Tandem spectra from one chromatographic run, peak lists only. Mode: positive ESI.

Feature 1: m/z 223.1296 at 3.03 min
moz = [223.126, 207.104, 163.065, 91.057, 205.124, 171.080, 109.070, 105.032, 221.108, 153.121, 179.081, 202.982, 178.124]
y = [100, 20, 17, 17, 14, 13, 12, 12, 9, 8, 8, 6, 5]

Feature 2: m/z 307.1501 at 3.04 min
moz = [307.149, 305.136, 305.169, 305.073, 215.007, 107.041, 135.078, 277.104, 249.097, 265.028, 289.126, 193.031, 235.211, 200.114, 305.206, 259.112, 285.047, 219.014, 246.129]
y = [100, 12, 6, 5, 4, 4, 4, 4, 3, 3, 3, 3, 3, 3, 2, 2, 2, 2, 2]

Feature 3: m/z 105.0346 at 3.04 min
moz = [105.034, 105.075]
y = [100, 14]

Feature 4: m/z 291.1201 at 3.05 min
moz = [291.116, 269.070, 160.981, 273.074, 184.048, 119.082, 151.037, 289.260, 149.037, 289.095, 273.130, 110.148, 129.079, 195.096, 270.993, 243.103, 251.115, 271.140, 283.027, 203.086, 205.079, 215.020]
y = [100, 8, 7, 7, 7, 6, 6, 6, 6, 5, 5, 5, 5, 5, 4, 4, 4, 4, 4, 4, 3, 1]

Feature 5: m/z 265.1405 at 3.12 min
moz = [265.139, 205.085, 249.129, 209.113, 95.048, 247.144, 249.157, 246.140, 115.021, 220.128, 227.128, 105.039, 263.133, 139.105, 225.090, 97.058, 203.144, 245.080, 109.096, 173.097, 193.101, 206.092, 137.049, 211.146, 224.066, 231.135, 195.171, 209.152]
y = [100, 3, 3, 1, 1, 1, 1, 1, 1, 1, 1, 1, 1, 1, 1, 1, 1, 1, 1, 1, 1, 1, 1, 1, 1, 1, 1, 1]

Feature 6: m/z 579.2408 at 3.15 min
moz = [265.137, 337.107, 267.153, 337.069, 366.145, 262.096, 338.110, 576.208, 261.115, 263.120, 268.160, 365.124, 266.143, 307.153, 367.105, 577.099, 339.149, 281.137, 253.070, 334.081, 248.133, 353.052, 181.025, 292.101, 97.044, 365.082, 577.190, 563.207]
y = [100, 75, 59, 19, 19, 18, 17, 16, 14, 13, 13, 12, 12, 11, 10, 9, 8, 8, 8, 8, 8, 7, 7, 7, 7, 7, 7, 6]

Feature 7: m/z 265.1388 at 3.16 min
moz = [265.139, 249.119, 209.121, 185.056, 205.083, 105.032, 219.136, 207.141, 173.099, 109.081, 153.129, 132.910, 150.133, 187.073, 128.104, 217.043, 233.103, 236.000, 245.129, 259.082, 137.096, 174.959, 231.139, 151.116, 213.128, 131.073, 185.125, 146.104]
y = [100, 18, 8, 6, 6, 6, 6, 5, 5, 4, 4, 4, 4, 4, 4, 4, 4, 4, 4, 4, 4, 3, 3, 3, 3, 3, 3, 3]

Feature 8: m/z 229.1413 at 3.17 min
moz = [229.139, 105.036, 211.093, 85.063, 211.136, 107.090, 211.198, 189.056, 117.028, 188.067, 149.054, 111.029, 167.137, 113.056, 188.029, 175.155, 210.158, 218.116, 186.885]
y = [100, 36, 31, 22, 20, 18, 18, 16, 15, 14, 14, 12, 12, 12, 12, 11, 11, 11, 8]

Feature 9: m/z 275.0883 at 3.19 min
moz = [275.089, 107.050, 258.154, 225.124, 257.130, 127.037, 161.058, 213.112, 251.079, 255.142, 229.990, 164.077, 208.056, 233.065]
y = [100, 11, 8, 6, 6, 6, 6, 6, 6, 5, 4, 4, 4, 4]

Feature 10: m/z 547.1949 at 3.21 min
moz = [337.101, 338.107, 233.076, 233.111, 181.052, 338.068, 337.994, 234.083, 231.099, 336.180, 307.094, 231.057, 365.156, 339.125, 545.180, 149.058, 323.159, 314.009, 289.099, 291.118, 340.017, 343.101, 258.088, 335.154, 297.103, 272.229, 267.039, 279.045]
y = [100, 19, 15, 6, 6, 6, 5, 5, 4, 4, 4, 4, 4, 4, 4, 3, 3, 3, 3, 3, 3, 3, 3, 3, 3, 3, 3, 3]

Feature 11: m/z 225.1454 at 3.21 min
moz = [225.144, 95.085, 121.099, 181.117, 209.114, 207.143, 167.099, 212.983, 209.150, 207.064, 189.086, 206.134, 111.038]
y = [100, 11, 11, 10, 9, 9, 9, 9, 8, 8, 7, 7, 4]

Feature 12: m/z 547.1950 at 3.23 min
moz = [337.103, 338.103, 233.080, 339.111]
y = [100, 21, 14, 3]

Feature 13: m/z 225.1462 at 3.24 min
moz = [142.139, 163.034, 208.085, 139.137, 207.097, 207.126, 149.083, 215.133, 209.138, 209.161, 167.098, 127.111, 178.993, 110.062, 183.135, 161.143, 191.101]
y = [100, 88, 85, 84, 82, 80, 70, 67, 64, 64, 61, 59, 59, 56, 52, 38, 29]

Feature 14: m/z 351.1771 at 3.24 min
moz = [351.178, 349.160, 333.174, 230.042, 265.043, 324.037, 269.069, 162.137, 251.136, 313.059, 291.025, 253.960, 287.075, 189.082, 218.099, 279.135, 159.113, 251.167, 289.128, 223.137, 349.192, 237.101, 334.153, 335.176, 263.119, 180.107, 317.125, 229.121]
y = [100, 24, 18, 18, 18, 15, 15, 14, 13, 12, 12, 12, 12, 11, 11, 11, 10, 10, 10, 10, 10, 9, 9, 9, 9, 9, 8, 7]

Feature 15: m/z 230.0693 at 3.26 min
moz = [105.034, 215.020, 230.067, 150.060, 197.007, 160.988, 212.098, 106.038, 163.032, 149.061, 207.046, 178.994, 216.029, 213.103, 225.045, 181.037, 180.008, 145.017, 137.016, 161.994, 214.945, 225.071, 212.140, 193.114, 214.976, 224.974, 159.124, 211.100]
y = [100, 59, 41, 29, 25, 23, 22, 21, 18, 17, 14, 11, 11, 9, 6, 6, 5, 5, 5, 5, 4, 4, 3, 3, 3, 3, 3, 3]

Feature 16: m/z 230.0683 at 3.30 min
moz = [105.033, 197.008, 215.020, 150.069, 181.042, 197.079, 178.994, 149.059, 150.047, 106.036, 185.020, 212.100, 225.078, 207.051, 211.123, 104.984, 149.016, 187.074, 213.108, 160.987, 178.970, 193.129, 163.112, 213.153]
y = [100, 52, 44, 36, 28, 23, 22, 22, 19, 17, 17, 16, 16, 14, 13, 12, 12, 12, 10, 9, 9, 9, 7, 7]

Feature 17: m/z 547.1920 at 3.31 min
moz = [337.103, 338.104, 233.077, 339.110, 234.078]
y = [100, 21, 16, 4, 4]

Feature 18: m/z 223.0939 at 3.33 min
moz = [223.097, 105.034, 205.093, 183.110, 200.962, 132.096, 184.087, 181.109, 177.088, 183.077, 197.872, 217.996, 207.018, 207.135]
y = [100, 10, 7, 6, 5, 5, 4, 4, 4, 4, 4, 4, 3, 3]

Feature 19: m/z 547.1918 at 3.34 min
moz = [337.102, 338.106, 233.077, 234.082, 337.014]
y = [100, 16, 14, 3, 3]

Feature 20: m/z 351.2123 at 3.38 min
moz = [351.213, 349.166, 235.084, 349.203, 349.132, 149.058, 179.058, 284.150, 307.160, 143.105, 332.078, 227.046, 127.029, 263.137, 333.284, 306.812, 119.080, 273.075, 293.188, 233.070, 334.172, 205.119, 289.031, 260.996, 293.117, 333.164, 183.043, 333.181]
y = [100, 32, 20, 17, 15, 10, 9, 9, 8, 8, 7, 7, 7, 7, 6, 6, 6, 6, 6, 6, 6, 6, 6, 5, 5, 5, 5, 5]

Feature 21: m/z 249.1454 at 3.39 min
moz = [249.142, 105.023, 108.990, 231.151, 118.075, 235.057, 155.106, 220.107, 137.049, 233.025, 160.964, 211.077, 173.110, 220.082, 181.087, 215.021]
y = [100, 10, 9, 9, 9, 9, 9, 9, 8, 8, 7, 6, 5, 5, 5, 5]

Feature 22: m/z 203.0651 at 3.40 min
moz = [203.064, 193.070, 184.145, 175.019, 105.029, 178.998, 175.089, 185.044]
y = [100, 6, 5, 5, 4, 4, 4, 4]

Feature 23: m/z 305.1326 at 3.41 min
moz = [305.136, 301.057, 271.167, 288.115, 148.927, 175.984, 230.867, 215.223, 143.091, 161.096, 301.119, 215.014, 189.123, 269.085, 229.165, 239.994, 303.115, 119.088, 157.076, 105.036, 145.095, 225.091, 263.074, 193.094, 288.059, 125.059, 283.068, 283.037]
y = [100, 11, 9, 9, 9, 8, 8, 8, 8, 8, 8, 7, 7, 7, 7, 7, 7, 6, 6, 6, 6, 6, 6, 5, 5, 5, 5, 5]

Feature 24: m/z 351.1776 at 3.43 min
moz = [351.180, 235.096, 349.140, 349.178, 149.064, 293.132, 349.219, 307.150, 119.089, 257.218, 274.174, 335.179, 277.133, 327.111, 114.088, 140.063, 205.036, 221.039, 313.172, 107.080, 293.105, 101.060, 199.113, 309.147, 316.134, 334.208, 236.022, 109.069]
y = [100, 21, 15, 15, 13, 12, 9, 9, 7, 7, 7, 7, 7, 6, 6, 6, 6, 6, 6, 6, 6, 6, 6, 6, 6, 5, 5, 5]

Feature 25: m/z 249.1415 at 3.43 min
moz = [249.144, 105.033, 169.126, 105.074, 214.997, 175.004, 135.095, 197.002, 129.050, 159.043, 225.021, 215.147, 129.833, 93.064, 180.103, 143.909, 193.119]
y = [100, 54, 46, 45, 45, 42, 41, 41, 40, 40, 34, 33, 28, 27, 24, 21, 20]

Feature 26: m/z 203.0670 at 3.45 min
moz = [178.984, 187.086, 180.065, 184.078, 87.031, 142.061, 166.977, 141.129, 188.064, 151.921]
y = [100, 77, 70, 68, 63, 62, 62, 23, 21, 15]

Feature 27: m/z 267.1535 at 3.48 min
moz = [267.151, 183.101, 191.095, 196.989, 207.084, 238.212, 186.032, 127.111, 248.179, 265.256, 133.069, 105.040, 179.003, 147.084, 249.130, 233.136, 221.096, 216.024, 245.066, 249.107, 123.120, 251.202, 265.011, 251.123]
y = [100, 18, 18, 15, 13, 12, 11, 11, 8, 8, 8, 8, 8, 8, 8, 7, 6, 6, 5, 5, 4, 4, 4, 3]

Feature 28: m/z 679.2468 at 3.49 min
moz = [365.137, 337.105, 366.140, 338.106, 337.194, 367.132, 277.062]
y = [100, 49, 19, 8, 4, 3, 2]

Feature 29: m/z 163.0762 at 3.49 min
moz = [163.073, 105.035, 106.040, 131.022, 109.064]
y = [100, 37, 16, 9, 5]

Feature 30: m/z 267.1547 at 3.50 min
moz = [267.156, 249.142, 251.192, 215.026, 112.083, 265.087, 109.100, 195.118, 265.158, 250.191, 255.095, 203.041, 128.046, 163.111, 135.037, 228.020, 265.135, 135.084, 166.092, 217.105, 264.938, 244.105, 183.101, 193.058, 185.003, 263.706, 205.101, 161.087]
y = [100, 17, 13, 9, 9, 8, 8, 8, 8, 7, 6, 6, 5, 5, 4, 4, 4, 4, 4, 4, 4, 4, 3, 3, 3, 3, 3, 2]

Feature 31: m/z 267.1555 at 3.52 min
moz = [267.153, 249.139, 105.016, 151.088, 189.062, 203.153, 231.144, 221.115, 172.052, 149.051, 141.087, 219.097, 179.112, 149.027, 225.080, 248.156, 203.055, 265.258, 189.096, 193.082, 104.118, 134.104]
y = [100, 11, 9, 8, 8, 8, 8, 8, 7, 7, 7, 7, 7, 7, 6, 6, 6, 6, 5, 5, 5, 4]

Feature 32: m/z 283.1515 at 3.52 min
moz = [283.151, 265.140, 105.032, 149.126, 247.136, 149.025, 205.054, 191.032, 260.072, 155.171, 211.090, 194.158, 163.051, 168.112, 277.102, 189.129, 221.195, 109.099, 111.071, 223.137, 241.073, 238.960, 173.074, 97.107, 160.990, 266.092, 95.084, 123.110]
y = [100, 58, 30, 25, 19, 18, 18, 18, 18, 17, 17, 16, 15, 15, 14, 14, 13, 13, 13, 13, 13, 13, 12, 12, 11, 11, 11, 11]

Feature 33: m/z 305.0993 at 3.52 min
moz = [183.114, 187.108, 303.201, 159.117, 271.015, 259.087, 247.096, 269.158, 139.077, 163.147, 245.120, 249.185, 229.086, 145.068, 245.142, 205.036, 259.078, 268.171, 287.159, 303.157, 270.215]
y = [100, 82, 75, 60, 59, 58, 57, 51, 49, 49, 49, 47, 45, 41, 41, 38, 38, 35, 35, 34, 26]

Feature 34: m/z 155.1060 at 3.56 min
moz = [95.084, 109.098, 137.091, 148.981, 105.022, 83.087, 110.082, 91.053, 110.106, 113.056, 95.057, 121.102, 100.990, 138.100, 93.072]
y = [100, 64, 41, 39, 34, 30, 29, 29, 28, 27, 26, 23, 21, 19, 6]

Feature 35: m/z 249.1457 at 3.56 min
moz = [249.142, 225.996, 213.152, 228.033, 215.027, 231.017, 167.061, 154.097, 175.070, 173.107]
y = [100, 11, 10, 9, 7, 7, 7, 3, 2, 2]

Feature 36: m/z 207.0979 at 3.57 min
moz = [120.071, 167.095, 133.107, 93.036, 189.089, 127.093, 162.010, 166.082, 128.960, 197.012, 105.031, 177.052, 105.054]
y = [100, 99, 86, 82, 78, 73, 69, 68, 65, 57, 52, 49, 45]

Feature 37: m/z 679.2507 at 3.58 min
moz = [365.133, 337.105, 366.140, 338.107, 365.052, 367.131, 337.161, 363.161, 339.106, 364.182, 366.199, 365.006, 481.175, 169.091, 240.146, 375.151, 314.034, 437.245, 163.081, 281.163, 362.133]
y = [100, 59, 25, 23, 7, 4, 4, 4, 4, 4, 3, 3, 2, 2, 2, 2, 2, 2, 2, 2, 2]

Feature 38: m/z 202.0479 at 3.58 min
moz = [202.047, 107.085, 97.992, 117.081, 178.999]
y = [100, 14, 13, 13, 5]

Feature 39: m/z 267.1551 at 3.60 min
moz = [267.151, 99.079, 249.178, 186.036, 145.013, 247.181, 181.084, 212.998, 233.160, 201.049, 233.083, 203.096, 230.079, 249.130, 227.041, 251.123, 230.252, 219.103, 209.085, 96.087]
y = [100, 15, 13, 13, 12, 12, 11, 11, 10, 10, 9, 9, 9, 9, 8, 8, 7, 6, 5, 4]

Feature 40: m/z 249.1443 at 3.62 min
moz = [249.142, 215.026, 247.156, 105.037, 125.092, 217.069, 187.146, 197.009, 139.039]
y = [100, 13, 9, 7, 6, 5, 5, 5, 4]

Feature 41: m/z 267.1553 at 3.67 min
moz = [267.155, 149.066, 186.132, 185.152, 127.074, 178.143, 265.136, 143.075, 100.084, 181.126, 223.136, 161.063, 251.083, 265.076, 249.117, 208.101, 249.102, 251.188, 198.109, 197.013, 249.145, 169.052, 191.049, 250.113, 265.241, 138.991, 219.160]
y = [100, 15, 11, 11, 9, 9, 9, 9, 8, 8, 8, 7, 7, 7, 7, 7, 7, 7, 6, 6, 6, 5, 5, 4, 3, 2, 2]

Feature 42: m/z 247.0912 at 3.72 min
moz = [189.049, 230.130, 215.005, 191.094, 131.002, 173.117, 160.122, 187.074, 212.077, 229.062, 109.103, 155.129, 169.100, 201.145, 126.097, 172.942]
y = [100, 94, 86, 79, 77, 74, 68, 68, 67, 66, 63, 59, 42, 41, 38, 15]

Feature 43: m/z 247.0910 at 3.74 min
moz = [215.024, 93.076, 229.075, 215.135, 231.098, 124.081, 211.143]
y = [100, 80, 60, 58, 49, 47, 39]

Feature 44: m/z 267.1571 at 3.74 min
moz = [267.154, 191.059, 265.103, 239.122, 163.054, 249.104, 245.136, 249.150, 105.022, 215.032, 147.123, 245.091, 163.071, 163.104, 133.063, 171.088, 249.176, 248.958, 222.205, 245.049, 223.211, 226.099, 149.093, 227.205, 193.027, 209.114]
y = [100, 13, 10, 10, 9, 9, 8, 8, 7, 7, 6, 6, 6, 6, 5, 5, 5, 5, 5, 5, 4, 4, 4, 4, 2, 2]

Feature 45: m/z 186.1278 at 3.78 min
moz = [163.112, 186.126, 181.130, 145.104, 139.103, 121.090, 139.118, 182.956, 93.035, 111.080, 167.099, 153.112]
y = [100, 95, 56, 42, 29, 27, 25, 22, 19, 18, 17, 16]

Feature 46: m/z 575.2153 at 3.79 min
moz = [365.135, 337.103, 261.109, 366.143, 338.085, 233.076, 366.106, 559.220, 234.093, 541.167, 366.186, 368.183, 413.261, 367.199, 193.125, 364.963, 381.058, 241.084, 367.142, 455.312, 339.105, 367.107, 522.178, 363.163, 341.152, 285.070, 429.086, 193.154]
y = [100, 17, 17, 9, 7, 7, 5, 4, 4, 4, 3, 3, 3, 3, 3, 3, 3, 3, 3, 3, 3, 3, 3, 3, 3, 2, 2, 2]

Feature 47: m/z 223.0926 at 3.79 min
moz = [223.090, 125.103, 121.047, 161.104, 205.128, 99.044, 124.017, 107.067, 207.097, 197.064, 124.913]
y = [100, 29, 24, 19, 19, 16, 14, 12, 11, 9, 6]

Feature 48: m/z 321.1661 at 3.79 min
moz = [321.167, 319.108, 247.111, 211.155, 303.091, 319.185, 319.205, 259.090, 185.137, 196.046, 201.128, 261.121, 127.071, 263.117, 105.036, 281.082, 200.110, 223.124, 259.210, 260.125, 319.073, 304.148, 208.094, 263.082, 215.067, 303.164, 252.092, 221.130]
y = [100, 13, 12, 11, 11, 11, 10, 10, 9, 9, 8, 8, 8, 8, 8, 8, 7, 7, 7, 7, 7, 6, 6, 6, 6, 6, 6, 5]

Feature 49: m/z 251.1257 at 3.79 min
moz = [251.125, 234.146, 192.101, 208.017, 211.170, 105.070, 245.107, 83.050, 87.043, 215.145]
y = [100, 11, 9, 9, 8, 8, 8, 7, 7, 4]

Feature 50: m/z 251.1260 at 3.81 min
moz = [251.124, 175.143, 220.092, 191.106, 249.127, 146.992, 227.021, 245.050, 171.101, 217.127, 233.152]
y = [100, 14, 13, 12, 12, 12, 11, 9, 9, 8, 8]

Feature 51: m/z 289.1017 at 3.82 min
moz = [289.106, 215.025, 95.042, 271.187, 255.139, 209.048, 223.130, 101.061, 233.066, 105.025, 173.112, 202.094, 143.110, 257.089, 265.047, 265.069, 127.077, 271.230, 285.055, 163.109, 261.098, 265.290]
y = [100, 30, 16, 15, 15, 14, 14, 13, 12, 12, 12, 12, 12, 10, 10, 10, 10, 10, 10, 9, 5, 5]

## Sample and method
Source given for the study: environmental samples
MS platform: maXis
This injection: treatment: cadaver decomposition; material: soil swab near human cadaver; method: reverse phase C18, positive ESI, maXis II; setting: temperate forest facility
Data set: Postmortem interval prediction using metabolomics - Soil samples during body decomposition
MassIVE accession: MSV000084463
